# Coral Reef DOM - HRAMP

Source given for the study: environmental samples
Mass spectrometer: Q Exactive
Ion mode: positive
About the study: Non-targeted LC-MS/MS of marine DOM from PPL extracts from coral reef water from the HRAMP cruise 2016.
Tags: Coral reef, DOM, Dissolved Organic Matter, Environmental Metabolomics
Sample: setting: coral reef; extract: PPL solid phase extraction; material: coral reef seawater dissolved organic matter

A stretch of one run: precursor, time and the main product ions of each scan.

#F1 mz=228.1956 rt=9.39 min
# m/z	Rel. Int.
79.0544	4.8
81.0700	42.7
83.0856	40.2
85.0649	6.2
91.0542	5.2
93.0699	13.1
95.0855	100.0
97.0648	9.1
97.1012	30.4
105.0698	7.8
107.0855	7.6
109.1012	70.6
111.0804	12.3
111.1168	5.2
119.0855	19.6
121.1011	6.2
123.0804	5.7
123.1167	8.6
133.1011	24.8
135.1167	7.6
137.0960	10.9
147.1167	13.7
149.1325	8.1
151.1481	13.9
175.1481	81.5
193.1586	36.6
211.1692	11.9
228.1959	16.5

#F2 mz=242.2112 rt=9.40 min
# m/z	Rel. Int.
79.0545	3.1
81.0700	13.0
83.0856	11.0
86.0601	1.7
91.0542	2.8
93.0699	9.5
95.0855	23.8
97.0648	3.7
97.1012	4.8
100.0756	2.1
105.0698	3.0
107.0854	4.3
109.1012	14.7
111.0804	2.7
119.0853	5.9
121.1008	2.2
123.1164	1.7
133.1012	8.0
135.1166	1.0
147.1168	4.3
149.1329	2.9
151.1484	1.4
175.1481	12.4
192.1743	3.8
193.1586	3.2
210.1853	24.6
225.1849	9.6
242.2114	100.0

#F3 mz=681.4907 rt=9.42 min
# m/z	Rel. Int.
78.9843	4.2
404.7794	6.0
455.2411	18.4
483.2542	5.3
681.4927	100.0

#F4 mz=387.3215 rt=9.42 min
# m/z	Rel. Int.
93.0697	8.3
115.0866	100.0
116.0707	4.7
119.0857	4.9
268.2619	8.8
351.3006	9.0
369.3106	12.4
387.3230	8.6

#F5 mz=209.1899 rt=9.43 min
# m/z	Rel. Int.
81.0701	4.5
83.0493	3.5
83.0857	14.2
84.9598	13.0
85.0650	3.9
85.1013	12.5
93.0699	5.6
95.0855	26.3
97.0647	4.5
97.1013	3.1
107.0855	16.5
109.1012	16.8
111.0805	7.7
121.1012	11.8
123.1169	4.2
125.0960	33.3
135.1168	29.6
139.1116	3.8
143.9966	2.6
149.1326	4.9
150.0659	8.6
151.1480	3.9
153.1274	60.9
167.1429	10.0
177.1276	4.0
191.1793	8.6
209.1899	100.0

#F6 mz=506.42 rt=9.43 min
# m/z	Rel. Int.
84.0809	4.6
362.3059	6.9
452.3888	4.9
470.3991	18.4
488.4097	99.1
506.4203	100.0

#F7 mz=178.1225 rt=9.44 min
# m/z	Rel. Int.
91.0542	11.6
119.0492	41.5
178.1226	100.0

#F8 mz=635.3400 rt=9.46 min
# m/z	Rel. Int.
226.9517	2.0
237.0725	1.3
509.2367	12.7
553.2618	27.3
553.3417	1.8
635.3395	100.0

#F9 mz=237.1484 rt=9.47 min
# m/z	Rel. Int.
81.0700	7.6
85.0650	15.9
93.0699	9.9
95.0854	7.7
99.0442	16.4
105.0699	15.7
107.0855	14.8
109.1012	8.6
119.0857	15.8
121.1011	35.6
131.0855	12.0
133.1010	34.9
135.1170	8.5
139.0388	10.2
145.1010	9.1
147.1167	7.6
149.1324	19.5
151.1115	10.0
159.1170	12.4
163.0754	7.4
173.1325	94.3
175.1482	13.1
177.1274	51.7
191.1431	28.5
201.1269	18.4
209.1541	8.5
219.1380	71.4
237.1484	100.0

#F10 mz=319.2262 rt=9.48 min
# m/z	Rel. Int.
81.0700	37.2
93.0699	19.8
95.0855	29.1
105.0700	15.4
107.0857	22.5
109.1011	32.3
119.0856	20.5
121.1012	25.0
123.1168	23.0
125.0953	15.3
133.1013	27.0
145.1010	14.4
146.0598	14.2
147.1169	23.2
149.0963	15.3
151.1117	53.8
157.1011	15.6
159.1167	20.1
161.1322	13.0
163.1115	13.2
173.1327	20.0
185.1323	14.7
199.1480	13.3
245.1532	19.8
273.1839	13.7
301.1789	21.7
301.2152	61.6
319.2258	100.0

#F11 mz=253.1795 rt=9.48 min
# m/z	Rel. Int.
81.0701	7.2
95.0491	13.6
95.0855	10.7
107.0853	5.1
109.1011	6.3
113.0598	4.5
119.0853	7.5
123.1168	4.1
133.1011	4.9
135.0804	4.3
175.1485	8.1
179.1070	9.4
189.1631	4.1
191.1430	5.7
197.1171	100.0
217.1594	4.4
235.1692	7.4
253.1797	48.7

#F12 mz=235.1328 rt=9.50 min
# m/z	Rel. Int.
105.0699	2.9
107.0854	3.4
109.1008	2.7
119.0855	3.7
133.1014	4.9
147.1169	3.5
151.0751	7.1
161.0598	8.5
161.1323	4.6
175.0750	3.2
175.1121	5.5
175.1486	5.0
179.0702	66.2
179.1064	3.5
189.1274	7.3
189.1637	3.4
217.1223	15.1
235.1327	100.0

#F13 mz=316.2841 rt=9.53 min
# m/z	Rel. Int.
81.0700	92.2
83.0856	74.5
85.1012	21.9
93.0699	20.5
95.0855	100.0
97.1012	83.3
107.0855	23.9
109.1012	62.9
111.1168	37.0
119.0856	24.1
121.1011	23.8
123.1168	45.9
133.1010	34.9
135.1167	20.4
137.1323	21.3
141.1272	34.3
147.1167	29.1
149.1325	19.4
155.1430	38.0
161.1325	33.1
163.1483	18.8
175.1480	20.3
245.2263	79.1
263.2365	70.8
280.2630	28.0
281.2469	30.4
298.2731	40.0
299.2573	45.4

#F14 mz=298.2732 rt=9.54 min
# m/z	Rel. Int.
81.0700	100.0
83.0856	79.7
85.1013	23.0
93.0700	17.7
95.0855	95.6
97.1011	74.1
107.0855	24.6
109.1012	60.7
111.1169	40.4
119.0856	24.5
121.1010	26.9
123.1166	47.9
133.1012	31.1
135.1168	21.5
137.1327	22.3
141.1271	33.1
147.1174	28.1
149.1325	20.0
151.1480	16.9
155.1432	38.4
161.1323	31.8
163.1481	17.1
175.1488	24.9
245.2265	66.6
253.2525	17.0
263.2366	60.1
281.2470	35.5
298.2733	56.5

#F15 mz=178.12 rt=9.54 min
# m/z	Rel. Int.
91.0542	12.3
119.0492	42.6
178.1226	100.0

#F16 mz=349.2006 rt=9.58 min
# m/z	Rel. Int.
93.0699	17.1
95.0857	22.0
107.0856	16.7
109.0648	9.5
109.1011	18.7
119.0857	9.7
121.1013	24.1
123.0802	16.2
131.0855	8.7
133.1012	17.6
135.0804	30.1
145.1013	21.3
147.1169	17.2
149.0964	9.9
163.0753	9.0
171.1164	14.9
173.0954	8.7
173.1322	9.0
191.1429	67.3
215.1431	18.5
233.1539	56.3
271.1674	9.0
285.1852	16.1
303.1944	19.8
317.1734	15.4
331.1893	33.5
331.2258	15.0
349.1983	100.0

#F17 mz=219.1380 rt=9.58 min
# m/z	Rel. Int.
81.0700	4.5
82.9451	16.1
95.0855	5.2
105.0699	14.3
117.0698	9.8
119.0855	13.7
121.1009	6.0
131.0856	15.4
133.1011	11.0
135.0801	4.4
145.1012	18.1
157.1012	16.7
159.0803	5.5
159.1167	41.2
161.0956	4.9
161.1329	6.1
163.0754	10.4
164.0834	11.1
173.1328	20.9
175.1479	5.1
177.0909	53.1
177.1275	12.7
183.1170	10.6
191.1067	5.3
191.1428	4.5
201.1275	24.0
201.1633	11.3
219.1384	100.0

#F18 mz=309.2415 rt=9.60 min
# m/z	Rel. Int.
79.0544	9.1
81.0700	17.9
91.0542	6.8
93.0701	16.7
95.0493	8.4
95.0856	16.6
97.1012	6.8
99.0805	22.3
107.0856	15.5
109.1014	14.4
119.0856	9.1
121.1009	15.7
125.0964	7.2
131.0855	8.0
133.1015	11.2
135.1165	8.1
147.1170	8.8
149.0962	13.6
151.1120	15.5
161.1331	7.1
163.1114	7.2
165.1275	10.3
177.0909	8.0
179.1426	7.1
221.1539	7.1
277.2159	100.0
291.1947	9.2
309.2411	54.2

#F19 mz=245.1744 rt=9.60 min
# m/z	Rel. Int.
79.0543	7.0
81.0700	19.9
83.0856	23.6
93.0699	20.6
95.0857	20.7
97.0648	13.6
97.1012	9.2
107.0855	26.7
109.1010	12.0
111.0806	11.8
121.1012	16.4
125.0958	10.3
131.0854	4.0
133.1013	7.3
135.1168	11.5
149.1326	100.0
159.1169	23.0
167.1431	58.6
177.1274	16.7
185.1325	10.2
195.1370	4.1
199.1693	6.5
227.1435	5.8
231.1587	7.3
245.1746	64.6

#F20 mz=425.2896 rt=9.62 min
# m/z	Rel. Int.
81.0700	9.9
83.0493	9.4
85.0649	4.1
93.0699	10.9
95.0491	30.0
95.0855	7.1
105.0699	4.9
107.0855	8.1
109.0648	9.4
109.1012	100.0
119.0855	4.0
121.1011	9.0
123.1168	9.4
133.1010	4.4
135.1168	8.1
137.0596	6.1
145.1011	5.3
151.1118	8.9
155.0703	31.7
159.1168	10.6
167.1432	4.4
177.1276	4.6
177.1636	5.1
193.1585	14.5
195.1375	5.0
205.1220	4.6

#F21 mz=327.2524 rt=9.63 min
# m/z	Rel. Int.
79.0545	12.4
81.0700	24.9
85.1013	88.7
93.0699	19.5
95.0856	35.0
97.1014	12.8
98.9844	8.5
99.0808	10.0
107.0855	20.0
109.1011	14.0
113.0961	100.0
121.1012	47.5
125.0963	10.5
131.0860	11.0
135.1166	9.0
139.1118	30.5
141.1274	21.5
147.1171	10.0
149.0960	25.5
155.1067	27.9
165.1279	22.7
167.1067	11.7
183.1379	28.8
217.1423	9.0
259.2053	10.2
277.2159	91.3
295.2262	51.0
309.2420	34.7

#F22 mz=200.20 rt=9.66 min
# m/z	Rel. Int.
83.0856	4.7
111.1168	51.8
112.1201	100.0
200.2007	74.0

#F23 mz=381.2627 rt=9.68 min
# m/z	Rel. Int.
79.0545	15.0
81.0701	48.8
91.0543	20.4
93.0699	13.0
95.0855	25.4
97.0648	7.3
105.0699	43.1
107.0856	11.8
109.0647	3.5
109.1011	6.7
115.0756	7.4
119.0855	27.0
121.1015	16.9
123.1168	6.4
129.0477	9.4
133.1010	3.6
135.1169	3.6
143.0702	8.6
145.0426	12.3
145.1010	6.4
147.1168	59.3
159.1165	6.0
165.1267	5.8
171.0629	15.2
171.1163	3.2
331.1883	3.1
363.2556	3.1
381.2610	100.0

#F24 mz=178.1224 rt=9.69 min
# m/z	Rel. Int.
91.0542	12.1
119.0492	42.3
178.1226	100.0

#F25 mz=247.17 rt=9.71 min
# m/z	Rel. Int.
124.0870	100.0
148.0870	4.1
247.1677	18.6

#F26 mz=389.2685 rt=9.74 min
# m/z	Rel. Int.
79.0545	13.8
81.0701	39.7
87.0444	9.5
93.0700	55.0
95.0854	38.3
97.0646	13.8
105.0700	15.1
107.0855	65.9
109.0646	10.3
109.1010	33.7
119.0853	15.2
121.1012	64.3
131.0856	15.1
133.1007	27.9
135.1169	12.5
145.1016	12.5
147.1162	10.4
149.0966	10.2
159.1170	12.5
161.1328	34.4
163.1483	100.0
177.1636	37.7
185.1327	14.2
203.1794	10.2
217.1956	13.1
371.2180	9.6
371.2581	30.8
389.2687	98.9

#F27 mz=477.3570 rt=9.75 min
# m/z	Rel. Int.
79.0542	15.3
81.0700	45.8
83.0492	35.4
91.0541	15.5
93.0699	37.5
95.0491	23.6
95.0855	61.7
105.0698	39.2
107.0855	40.7
109.1012	35.0
111.0804	15.7
119.0855	62.9
121.1011	38.8
123.0803	17.4
123.1167	19.1
125.0961	25.5
131.0852	19.1
133.1011	31.3
135.1167	32.2
137.0962	15.5
145.1011	27.7
147.1169	30.3
149.1323	19.8
157.1012	19.1
159.1169	100.0
161.1322	16.9
175.1480	44.5
177.1274	32.7

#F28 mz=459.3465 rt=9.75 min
# m/z	Rel. Int.
79.0544	25.5
81.0702	48.9
91.0543	22.9
93.0700	55.5
95.0492	65.0
95.0855	71.8
105.0699	54.2
107.0855	61.3
109.0645	25.3
109.1012	58.2
119.0856	69.5
121.1011	54.3
123.1169	29.1
125.0959	39.9
131.0854	23.7
133.1009	46.9
135.1170	30.2
145.1008	46.3
147.1169	41.5
149.1327	25.3
157.1012	29.6
159.1168	100.0
161.0959	22.7
173.1325	27.3
175.1119	31.2
175.1481	48.4
177.1280	38.7
441.3345	23.7

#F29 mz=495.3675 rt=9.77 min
# m/z	Rel. Int.
81.0701	76.2
83.0493	91.9
85.0647	23.4
93.0700	32.1
95.0856	70.7
97.1012	20.2
105.0698	56.6
107.0855	74.8
109.0647	19.5
109.1013	54.9
111.0807	21.7
117.0698	20.1
119.0854	66.6
121.1014	22.5
123.1166	23.2
127.0752	19.3
135.1168	48.1
145.1010	31.0
147.1169	18.7
159.1174	100.0
163.1494	18.3
173.1327	29.4
175.1478	65.1
177.1274	54.3
184.0730	51.9
187.1486	19.1
199.1483	21.2
447.3462	33.4

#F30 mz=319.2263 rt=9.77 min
# m/z	Rel. Int.
81.0701	29.7
93.0698	27.4
95.0855	50.9
105.0701	13.2
107.0855	48.8
109.0649	23.2
109.1012	46.9
119.0855	34.6
121.1011	39.9
123.0804	13.9
133.1013	36.9
135.1171	13.8
145.1012	25.9
147.1167	33.2
159.1163	23.3
161.1323	13.7
171.1169	25.9
173.1322	36.3
175.1478	14.0
199.1485	22.7
217.1587	28.0
245.1536	79.0
255.2106	13.3
273.2209	70.7
283.2057	22.9
301.1783	32.6
301.2153	98.7
319.2265	100.0
